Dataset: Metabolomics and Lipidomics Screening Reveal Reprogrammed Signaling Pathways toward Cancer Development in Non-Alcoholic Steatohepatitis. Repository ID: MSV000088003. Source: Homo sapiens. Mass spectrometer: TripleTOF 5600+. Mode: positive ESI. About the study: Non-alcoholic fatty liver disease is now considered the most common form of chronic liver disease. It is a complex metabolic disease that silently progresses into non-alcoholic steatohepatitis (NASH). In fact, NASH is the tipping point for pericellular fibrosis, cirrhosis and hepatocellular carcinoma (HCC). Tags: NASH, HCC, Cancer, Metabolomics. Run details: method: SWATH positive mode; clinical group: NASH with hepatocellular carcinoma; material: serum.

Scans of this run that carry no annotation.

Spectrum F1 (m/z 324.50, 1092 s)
strong (>30%): 147.0793 304.2989 309.2084 316.2849
medium (5-30%): 106.0849 112.8940 212.2335 255.2295 277.2144 279.2294 285.2143 291.2375 300.3473 301.1424 305.3015 314.3399 317.1125 319.2272

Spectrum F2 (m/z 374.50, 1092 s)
strong (>30%): 147.0798 149.0232 219.1026 266.9999 321.2419 339.2633 354.2377 355.0700 371.1035
medium (5-30%): 112.8940 119.0494 199.9237 303.2333 333.2568 363.3131 366.2969 367.2240 372.3054

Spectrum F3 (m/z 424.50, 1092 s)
strong (>30%): 133.0913 279.2315 395.2942 401.3284 407.3363 410.3069 412.3415 413.2964
medium (5-30%): 195.1328 280.2390 367.3039 377.2836 385.2868 387.3309 391.2839 407.2837 409.2869 419.3134

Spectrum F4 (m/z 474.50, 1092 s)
strong (>30%): 104.1079 125.0008 181.0275 184.0755 240.1009 363.3092 447.3526 451.3538 467.2744 468.3947
medium (5-30%): 86.0968 166.0647 341.0221 401.2669 429.0931 429.3398 437.3291 445.1237

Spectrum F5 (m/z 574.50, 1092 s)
strong (>30%): 560.3087 561.3138
medium (5-30%): 104.1059 227.2001 489.3195 501.2395 502.2393 555.3997 562.3114 563.2023 563.3104 572.4360
weak (<5%): 503.2360 550.3399 551.3357 556.4066 564.2096 565.1981

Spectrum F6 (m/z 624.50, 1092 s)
strong (>30%): 227.1999 355.0686 560.3091 607.2296 610.1799 611.1826 616.1702 616.4595 617.4555 621.3571
medium (5-30%): 600.4243 601.4265 609.2288 612.1774 613.1844 615.4285 617.1793 622.3694

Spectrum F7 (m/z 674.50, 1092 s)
strong (>30%): 560.3122 660.4908 665.3850 666.3890 671.4690
medium (5-30%): 184.0753 227.2026 341.0198 429.0905 561.3196 616.1763 651.3938 661.3446 661.4957 664.4348 667.3994 672.1649 672.4731

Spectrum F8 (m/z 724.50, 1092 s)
strong (>30%): 184.0733 560.3106 703.5825 704.5760 709.4123
medium (5-30%): 227.2032 518.3024 561.3207 704.5220 707.4388 708.4592 710.4222 711.4241 715.4830 716.4817 718.3773 718.4761 722.4277

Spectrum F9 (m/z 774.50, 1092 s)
strong (>30%): 560.3156 752.5250 753.4479 754.4407
medium (5-30%): 184.0741 561.3159 754.5338 755.4520 756.4807 758.2296 759.5298 760.2219 761.4469 767.5406 769.4892 770.4639 771.4710 772.4827

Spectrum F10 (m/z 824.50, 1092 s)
strong (>30%): 560.3104 817.4707 818.4744
medium (5-30%): 502.3211 504.3333 518.2947 520.3215 522.3460 544.3310 561.3091 562.3043 807.5309 811.5075 812.5328 815.4658 819.4691 820.4631 820.5617

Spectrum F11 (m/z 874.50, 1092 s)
strong (>30%): 861.5061 862.5060
medium (5-30%): 518.3014 520.3328 544.3480 560.3129 561.3184 857.5112 859.5520 863.4966 864.5151 867.5615 869.5400 871.5087 872.5817
weak (<5%): 501.2446 557.2007 868.5693

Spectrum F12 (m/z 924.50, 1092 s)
strong (>30%): 560.3099 905.5187 906.5273
medium (5-30%): 501.2500 518.3032 522.3399 544.3356 561.3137 810.2841 901.3166 903.4377 906.2607 907.4429 907.5366 908.2208 908.5121 911.6145 922.0338

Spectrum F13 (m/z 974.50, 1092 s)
strong (>30%): 544.3474 560.3123 952.5812 956.5771
medium (5-30%): 480.3493 518.3046 520.3226 522.3709 548.3137 561.3185 562.3021 563.2128 951.5676 953.5995 956.5190 960.1732 964.6134 972.6415

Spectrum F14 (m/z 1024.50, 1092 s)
strong (>30%): 560.3055
medium (5-30%): 518.2986 519.3104 522.3553 544.3381 548.3116 561.3187 562.3136 1001.6932 1002.5227 1003.6034 1003.7141 1004.6678 1005.5414 1006.5518 1013.6613 1017.6718 1019.6934

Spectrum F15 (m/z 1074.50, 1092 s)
strong (>30%): 560.3030 561.3026
medium (5-30%): 502.3229 518.2995 520.3057 544.3306 548.3063 562.3155 1052.8816 1053.6940 1060.2714 1060.7183 1063.4928 1064.5891 1065.6824 1065.9012 1068.6121 1068.6929

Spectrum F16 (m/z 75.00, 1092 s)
strong (>30%): 59.0480
medium (5-30%): 53.0010 53.0371 56.0482 60.0497 61.0329 69.0440
weak (<5%): 50.0149 51.0201 55.0520 58.0266 58.0617 60.0798 65.0366 67.0479 70.0642 72.0787 73.0631

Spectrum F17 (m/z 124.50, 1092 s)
strong (>30%): 58.0656 59.0501 118.0865
medium (5-30%): 59.0724 65.0390 72.0812 73.0647 77.0396 79.0560 91.0544 93.0619 106.0634 108.0771 114.0907 119.0871 120.0795 121.0282 122.0957

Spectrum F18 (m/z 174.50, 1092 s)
strong (>30%): 135.0454 135.1108 149.0243 158.1542 165.0716
medium (5-30%): 73.0650 102.0915 105.0711 115.0564 133.0659 133.1010 141.0702 152.0643 158.0934 159.0766 159.1578 162.1125 164.1226

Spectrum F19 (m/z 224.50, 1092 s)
strong (>30%): 149.0209 159.0677 165.0540 204.1352 205.1556 220.1802
medium (5-30%): 57.0689 95.0856 129.0696 145.0986 177.0499 179.1095 188.1069 193.1203 195.1406 208.1737 217.1062 221.1346

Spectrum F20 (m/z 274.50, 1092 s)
strong (>30%): 149.0232
medium (5-30%): 150.0254 158.1889 186.2227 191.0865 201.0464 205.0856 256.2979 270.3155
weak (<5%): 57.0689 81.0698 95.0843 121.0274 192.0887 251.1659 253.2177 257.3047 271.2295

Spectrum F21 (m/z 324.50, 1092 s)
strong (>30%): 147.0784 304.2977 309.1972 316.2864
medium (5-30%): 106.0839 112.8942 133.0964 212.2334 221.1163 253.1433 279.2344 295.2256 300.3516 301.2127 303.2259 305.3018 314.3416 317.1164

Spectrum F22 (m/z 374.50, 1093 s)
strong (>30%): 149.0231 355.0695 366.2950
medium (5-30%): 119.0488 147.0786 219.1007 321.2450 327.2432 335.2808 339.2841 341.0953 353.2816 354.2397 354.3347 357.0658 357.2667 363.2466 367.2997

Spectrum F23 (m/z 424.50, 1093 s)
strong (>30%): 279.2343 391.2855 395.2941 404.2658 407.2766 407.3418 410.3029 411.3130 412.3350 413.3002 419.3050
medium (5-30%): 133.0907 401.3477 403.3047 405.2889 409.2970 415.2959 421.3324

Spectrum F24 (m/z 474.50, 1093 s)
strong (>30%): 104.1050 124.9996 181.0260 184.0735 240.1011 341.0201 447.3483 451.3621 465.3448 467.3575 468.3877
medium (5-30%): 166.0624 279.2338 363.3116 401.2692 429.3335 445.1190 467.2806

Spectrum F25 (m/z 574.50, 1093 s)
strong (>30%): 560.3117 561.3160
medium (5-30%): 104.1065 227.2006 489.3203 501.2389 502.2385 551.3393 555.4077 562.3175 563.2049 563.3201 572.4388
weak (<5%): 539.3776 550.3475 556.4107 565.2149 567.1476

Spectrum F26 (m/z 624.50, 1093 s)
strong (>30%): 227.2019 355.0732 560.3121 607.2338 609.2463 610.1868 611.1862 616.1812 616.4659 617.4700 621.3655 622.3638
medium (5-30%): 600.4346 610.3099 612.1854 613.1887 615.4406 617.1900

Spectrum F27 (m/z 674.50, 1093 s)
strong (>30%): 616.1848 651.4301 660.4876 665.3907 666.3960
medium (5-30%): 184.0724 227.2018 429.0927 520.3115 560.3144 655.3085 657.3259 658.4661 661.5016 662.4520 667.3968 669.3307 671.4521

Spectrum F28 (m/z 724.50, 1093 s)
strong (>30%): 184.0748 560.3120 703.5812 704.5578 709.4155 710.4164
medium (5-30%): 133.0883 227.2008 705.4240 705.5918 706.5410 707.4340 708.3900 709.2447 711.4249 714.4241 715.4752 716.4813

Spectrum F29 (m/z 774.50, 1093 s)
strong (>30%): 752.5193 753.4388
medium (5-30%): 133.0858 184.0741 277.2158 560.3123 561.3171 753.5283 754.4403 754.5031 755.4451 756.5540 758.2183 759.2205 759.5579 760.2241 761.2134 767.5311

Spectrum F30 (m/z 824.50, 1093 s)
strong (>30%): 817.4741 818.4750
medium (5-30%): 560.3115 801.5012 802.5410 804.5696 806.5428 811.5253 814.4785 819.4816 820.4957 821.5984
weak (<5%): 518.3027 809.5103 812.5311 820.5574 821.5476 822.4641

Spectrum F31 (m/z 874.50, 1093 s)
strong (>30%): 861.5072 862.5048 863.5153
medium (5-30%): 518.2964 544.3444 548.3170 560.3145 561.3180 562.3091 563.2173 855.5226 856.5361 861.3730 862.1293 864.5338 867.5755
weak (<5%): 545.3507 868.5288

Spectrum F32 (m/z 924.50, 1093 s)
strong (>30%): 560.3140 905.5281 906.5252 907.5305
medium (5-30%): 501.2413 518.3082 519.3093 544.3396 561.3149 692.3902 694.3681 696.3625 808.2911 888.2928 908.4690 908.5344 908.8423 912.5376

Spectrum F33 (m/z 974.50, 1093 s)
strong (>30%): 560.3087
medium (5-30%): 518.3066 519.2990 544.3362 545.3376 548.3106 561.3113 562.3195 951.5341 955.5640 964.1595 965.4837 966.6466 968.6053 969.3694 972.4802 972.6300 972.6990

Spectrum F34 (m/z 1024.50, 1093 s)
strong (>30%): 560.3075
medium (5-30%): 501.2409 518.2992 519.3112 544.3404 548.3107 561.3088 562.2994 563.1995 961.6372 1001.4532 1001.6865 1003.6644 1004.5634 1010.2156 1016.1177 1016.6951 1017.6739

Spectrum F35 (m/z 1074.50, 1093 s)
strong (>30%): 544.3311 560.3022 561.3113
medium (5-30%): 518.2961 520.3228 522.3478 562.3022 607.2338 1035.6307 1051.4739 1051.6256 1063.6033 1065.5189 1065.6841 1067.7087 1069.8578 1070.6616 1071.6036

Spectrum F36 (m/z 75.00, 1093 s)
strong (>30%): 59.0500
medium (5-30%): 53.0020 53.0382 60.0499 60.0807 69.0445
weak (<5%): 51.0224 54.0356 55.0530 56.0483 57.0496 57.0560 67.0488 70.0662 72.0448 72.0815 73.0663

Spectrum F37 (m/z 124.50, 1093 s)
strong (>30%): 58.0634 59.0473 59.0702 118.0851
medium (5-30%): 57.0669 65.0375 70.0646 72.0791 73.0625 77.0371 79.0536 81.0681 91.0523 93.0567 109.0070 119.0861 121.0327 122.0950

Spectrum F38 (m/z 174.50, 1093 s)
strong (>30%): 135.0434 149.0229 158.1548 165.0694
medium (5-30%): 65.0387 91.0541 102.0919 105.0717 119.0825 121.0272 133.0663 145.0934 159.1573 163.0411 163.1215 164.1394 165.1118 170.0938

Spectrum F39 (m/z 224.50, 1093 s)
strong (>30%): 57.0698 149.0228 165.0559 179.1057 193.1216 205.1574 207.1707 220.1782
medium (5-30%): 73.0643 91.0534 159.0643 177.0558 194.1241 204.1416 210.1191 217.1022 219.1742 221.1870

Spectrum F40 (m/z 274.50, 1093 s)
strong (>30%): 149.0233
medium (5-30%): 150.0256 158.1899 186.2211 191.0853 192.0861 205.0865 253.2189 256.3014
weak (<5%): 57.0684 95.0837 121.0286 190.0807 201.0454 249.1902 262.2476 270.3163 271.2926

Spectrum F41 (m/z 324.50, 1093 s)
strong (>30%): 147.0808 304.2995 316.2845
medium (5-30%): 91.0539 112.8962 212.2365 221.1138 277.2184 279.2334 281.2475 300.3560 301.1394 305.3052 309.2084 311.1513 314.3422 317.1184 321.2500

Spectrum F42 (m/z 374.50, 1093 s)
strong (>30%): 149.0235
medium (5-30%): 119.0501 133.0992 147.0800 163.0777 219.1059 266.9985 303.2337 321.2452 335.2656 339.2602 354.2467 354.3445 355.2683 365.1558 365.2837 366.2993 371.1192

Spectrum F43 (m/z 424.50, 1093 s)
strong (>30%): 133.0866 149.0224 279.2282 373.2763 385.3065 391.2832 407.3352 409.2787 410.3053 411.3115 412.3403 413.3007 419.3130
medium (5-30%): 185.1159 221.1550 395.2922 401.3138 414.3764

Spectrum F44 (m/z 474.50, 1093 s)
strong (>30%): 104.1049 124.9988 181.0247 184.0730 240.0986 341.0170 451.3552 467.3564 468.3778
medium (5-30%): 86.0951 133.0835 166.0617 279.2337 401.2740 429.0882 429.3344 447.3431 465.3560

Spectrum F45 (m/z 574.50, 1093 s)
strong (>30%): 560.3126 561.3193 572.4345
medium (5-30%): 104.1070 184.0730 227.1995 489.3213 501.2399 550.3299 551.3466 555.4071 556.4039 562.3138 563.2078 563.3292
weak (<5%): 502.2413 555.3499 567.1425

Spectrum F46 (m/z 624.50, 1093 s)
strong (>30%): 227.2005 355.0714 489.3201 560.3195 600.4265 607.2343 609.2370 610.1776 610.3198 611.1901 612.1828 616.1769 616.4637 617.4622 621.3626
medium (5-30%): 608.2392 617.1898 622.3752

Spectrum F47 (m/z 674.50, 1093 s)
strong (>30%): 560.3091 616.1760 660.4960 663.4208 665.3915 666.3942 671.4540
medium (5-30%): 184.0742 227.2010 341.0209 429.0864 518.3107 651.4115 652.4181 656.3683 657.4792 661.4949 667.4085

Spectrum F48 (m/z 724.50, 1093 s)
strong (>30%): 184.0719 703.5717 709.4130 710.4194
medium (5-30%): 227.1973 560.3085 561.3036 703.3557 704.5084 704.5747 707.2177 707.4228 708.4495 711.4152 715.1680 715.4843 715.5245 716.4910

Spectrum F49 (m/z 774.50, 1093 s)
strong (>30%): 752.5094 753.4420 753.5105
medium (5-30%): 133.0851 177.1122 184.0720 277.2115 560.3118 735.4902 754.4342 754.5198 755.4478 756.5577 758.2072 759.2225 759.5008 760.2267 772.4743

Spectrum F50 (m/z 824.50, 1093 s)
strong (>30%): 817.4722 818.4791
medium (5-30%): 560.3109 810.5132 811.5190 812.5458 819.4746 820.4716
weak (<5%): 184.0732 518.3049 801.0430 801.5086 803.5236 804.4484 804.5577 806.5673 806.7933 813.5186

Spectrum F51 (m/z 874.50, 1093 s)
strong (>30%): 861.5057 862.5008
medium (5-30%): 518.3037 545.3442 560.3095 857.5723 858.5164 863.5042 868.5925
weak (<5%): 544.3337 548.3103 561.3167 579.5297 850.7776 856.5571 867.5881 870.5831 870.7197

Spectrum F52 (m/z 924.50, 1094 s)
strong (>30%): 560.3093 905.5193 906.5190 907.5364
medium (5-30%): 518.3102 520.3234 544.3372 561.3130 562.3147 563.2017 694.3770 903.0444 903.5922 903.7875 908.5054 909.5776 910.4821 922.0078

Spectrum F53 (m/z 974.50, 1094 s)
strong (>30%): 560.3056 951.4985
medium (5-30%): 502.3335 518.2944 520.3187 544.3341 545.3589 548.3039 561.3160 562.3070 782.2805 844.2393 950.5734 956.1783 958.1318 968.5164 972.6365 972.6865

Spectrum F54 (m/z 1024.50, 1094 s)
strong (>30%): 544.3345 560.3079
medium (5-30%): 518.3060 520.3057 522.3616 532.3296 548.3033 561.3173 562.3104 1001.4839 1001.6803 1002.6746 1004.5636 1005.6628 1008.6312 1011.5358 1015.9621 1020.5775

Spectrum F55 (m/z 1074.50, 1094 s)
strong (>30%): 544.3413 548.3237 560.3131 561.3150 1051.6393 1056.6420
medium (5-30%): 518.2997 549.3126 562.3273 766.2949 1050.7101 1051.7816 1053.7152 1055.3433 1056.4858 1060.6047 1062.6929 1069.5850

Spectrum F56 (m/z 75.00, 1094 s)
strong (>30%): 59.0504
medium (5-30%): 53.0032 56.0484 58.0307 60.0516 60.0807 61.0282 68.0539 69.0455 72.0814
weak (<5%): 50.0178 51.0231 53.0411 54.0035 63.9963 65.0379 70.0649 72.0474

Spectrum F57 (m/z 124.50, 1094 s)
strong (>30%): 58.0656 59.0490 118.0869
medium (5-30%): 59.0730 65.0391 72.0803 73.0643 77.0387 79.0562 91.0558 93.0668 108.0814 109.0706 114.0921 119.0901 120.0804 121.0309 122.0974

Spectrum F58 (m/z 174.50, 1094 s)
strong (>30%): 135.0452 149.0224 158.1532 165.0687
medium (5-30%): 91.0529 102.0907 105.0690 107.0483 133.0655 135.1017 142.0785 152.0603 156.0838 158.0974 159.1592 162.1104 163.0396 171.1499

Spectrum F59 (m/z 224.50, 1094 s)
strong (>30%): 57.0701 149.0219 179.1061 193.1228 205.1570
medium (5-30%): 73.0642 91.0525 93.0691 159.0656 165.0565 204.1396 207.1623 215.1261 217.1027 217.1945 219.1740 220.1836 222.1148

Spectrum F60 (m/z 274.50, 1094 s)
strong (>30%): 149.0227 191.0858
medium (5-30%): 57.0684 81.0686 121.0277 150.0262 158.1889 186.2223 190.0762 192.0870 270.3182
weak (<5%): 67.0529 95.0837 189.0711 201.0452 205.0814 255.1616 256.3009
